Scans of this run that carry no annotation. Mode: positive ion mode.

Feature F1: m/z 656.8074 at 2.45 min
525.1829/3.5 526.1844/5.3 527.1868/7.3 581.2397/10.9 582.2441/9.7 583.2461/40.0 637.3046/28.1 638.3058/3.4 639.3102/100.0 656.8116/6.3

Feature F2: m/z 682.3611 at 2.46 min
337.0234/0.9 393.0846/1.1 469.1183/0.6 525.1797/3.1 581.2419/10.6 637.3036/23.9 682.3618/100.0

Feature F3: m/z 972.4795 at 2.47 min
525.1786/3.4 581.2417/17.9 637.3040/100.0 638.3038/1.6 654.3311/24.8 972.4747/22.4

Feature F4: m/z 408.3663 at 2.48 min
89.0619/25.7 133.0855/19.6 149.0213/14.2 177.1113/3.3 195.1220/100.0 251.0462/32.0 391.1937/4.9 391.2900/6.5 391.3416/67.6 408.3632/60.9

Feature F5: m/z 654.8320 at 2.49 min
337.0233/5.8 393.0859/5.5 469.1174/3.5 525.1780/19.0 581.2404/61.0 582.2476/4.1 637.3014/100.0 638.3082/11.8

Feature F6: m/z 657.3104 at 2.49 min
527.1873/5.3 528.1823/7.1 581.2362/14.3 582.2408/9.6 583.2466/11.7 584.2480/33.0 637.2970/32.9 638.3057/15.2 639.3079/12.1 640.3094/100.0

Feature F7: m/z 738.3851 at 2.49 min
60.0843/2.0 100.1135/3.9 102.0914/10.5 102.1291/40.5 525.1669/4.0 581.2388/43.1 637.3061/100.0 659.2822/2.2 721.3294/3.5

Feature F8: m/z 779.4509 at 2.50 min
142.0866/1.8 143.1160/6.3 143.1531/100.0 581.2406/4.8 637.3008/2.5 659.2812/16.1 659.3220/2.6 719.2982/17.2 779.4496/36.5

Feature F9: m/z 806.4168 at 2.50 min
170.1325/4.7 321.2041/12.9 581.2491/28.8 581.2695/17.3 637.3116/100.0 656.7711/36.8 659.3094/18.4 797.8940/20.3 797.9188/54.0 806.4183/95.0

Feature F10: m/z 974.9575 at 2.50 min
525.1757/5.4 581.2402/18.3 637.3016/100.0 638.3027/18.5 639.3077/15.5 640.3093/7.6 654.3266/18.9 655.3305/6.6 659.2835/67.1 974.9525/75.2

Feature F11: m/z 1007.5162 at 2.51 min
581.2504/32.0 637.3085/100.0 654.3322/34.1 659.3094/14.1 682.3544/11.7 724.4036/99.2 724.4473/8.3 947.5236/19.0 982.4047/8.6 1007.5275/28.8

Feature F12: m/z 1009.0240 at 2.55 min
637.3021/100.0 638.3066/84.8 639.3080/44.5 654.3292/23.8 655.3339/18.6 659.2878/16.6 724.4124/70.2 725.4106/81.6 726.4196/43.6 1009.0222/55.2

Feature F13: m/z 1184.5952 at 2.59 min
119.0855/2.5 263.1284/1.3 307.1184/1.6 397.1999/5.2 411.1811/2.7 531.2718/100.0 548.2999/10.2 637.3035/8.3 654.3338/2.2 1184.5924/49.8

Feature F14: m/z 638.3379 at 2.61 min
337.0237/8.6 338.0279/4.0 393.0873/6.2 394.0885/5.5 469.1185/2.5 470.1207/4.4 525.1800/9.4 526.1830/27.9 581.2413/15.8 582.2452/100.0

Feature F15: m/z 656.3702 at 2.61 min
338.0264/1.2 394.0896/1.5 395.0918/1.2 526.1826/4.6 527.1865/8.2 582.2457/10.6 583.2481/35.5 637.2986/1.4 638.3071/5.3 639.3099/100.0

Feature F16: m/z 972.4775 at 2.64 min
525.1794/2.8 581.2422/17.9 637.3038/100.0 638.3110/1.5 654.3305/24.6 972.4775/22.2

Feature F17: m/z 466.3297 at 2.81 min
155.0110/1.4 294.3149/26.2 312.3255/13.1 343.0084/1.8 392.2903/2.2 423.2802/3.1 431.0893/2.8 448.3228/12.5 449.1621/1.5 466.3282/100.0

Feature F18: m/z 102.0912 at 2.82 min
58.0668/4.8 58.0738/3.3 60.0483/100.0 60.0840/14.6 72.0846/1.6 74.0987/5.8 102.0941/96.4

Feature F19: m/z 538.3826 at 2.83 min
104.1106/6.3 184.0627/6.3 184.0712/5.1 223.0601/18.4 283.2685/47.1 356.0774/11.6 521.3916/3.5 538.3797/100.0

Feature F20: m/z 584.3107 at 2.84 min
107.0496/3.8 131.0863/3.7 159.0794/27.0 175.0154/5.7 231.0790/7.1 460.0917/2.6 483.1863/14.6 483.2064/6.6 539.2549/100.0 584.3131/83.6

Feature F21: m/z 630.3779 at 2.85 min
83.0864/0.6 100.1124/11.9 119.0885/16.8 133.0676/0.8 397.2027/2.1 397.2190/1.4 411.1635/2.9 531.2576/15.8 531.2753/36.5 630.3826/100.0

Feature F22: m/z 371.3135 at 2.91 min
59.0617/29.1 102.0925/9.7 129.0530/19.2 133.1031/8.3 250.9699/11.5 265.0190/19.6 267.0036/31.5 281.0484/16.2 309.0353/12.7 355.0735/100.0

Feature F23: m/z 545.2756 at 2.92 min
144.9399/10.6 183.0324/6.0 183.0467/6.0 229.0029/33.6 379.1217/8.6 435.1489/17.5 435.1695/100.0

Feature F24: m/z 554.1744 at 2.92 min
207.0338/14.7 223.0639/31.1 266.9995/30.9 281.0510/29.1 355.0669/86.3 371.0997/100.0 429.0912/6.0 445.1263/5.9 537.1497/9.9 554.1707/31.5

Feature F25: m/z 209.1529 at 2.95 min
59.0620/10.1 67.0576/8.1 125.0727/18.3 149.0200/20.0 149.1355/12.0 167.1170/40.3 167.9651/25.5 173.1279/13.0 191.1405/9.1 209.1505/100.0

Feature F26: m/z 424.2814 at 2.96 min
237.1418/5.5 237.1548/3.7 266.1474/5.8 266.1623/3.9 323.2268/8.5 422.2760/17.1 424.2858/100.0

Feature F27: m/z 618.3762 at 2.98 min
88.1075/6.4 88.1138/18.6 531.2675/22.8 573.3300/40.8 618.3759/100.0

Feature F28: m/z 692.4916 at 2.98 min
111.0418/1.7 133.0914/3.0 239.1444/1.3 283.1714/6.3 309.2772/24.4 375.1886/2.1 375.2078/1.1 411.2246/2.5 675.4644/71.5 692.4908/100.0

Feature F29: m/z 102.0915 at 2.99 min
57.0758/3.1 58.0683/6.9 58.0750/2.3 60.0479/100.0 60.0841/17.2 72.0835/2.8 74.0993/7.3 102.0931/92.8

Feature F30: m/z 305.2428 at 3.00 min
84.0875/31.0 96.9645/100.0 98.9793/67.3 113.0563/72.0 114.0617/36.1 288.1569/57.4

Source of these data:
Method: positive ion mode
Run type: pooled QC
Dataset: Metabolomics Workbench ST000675 - GNPS - Effects of rosiglitazone treatment on lipid composition
MassIVE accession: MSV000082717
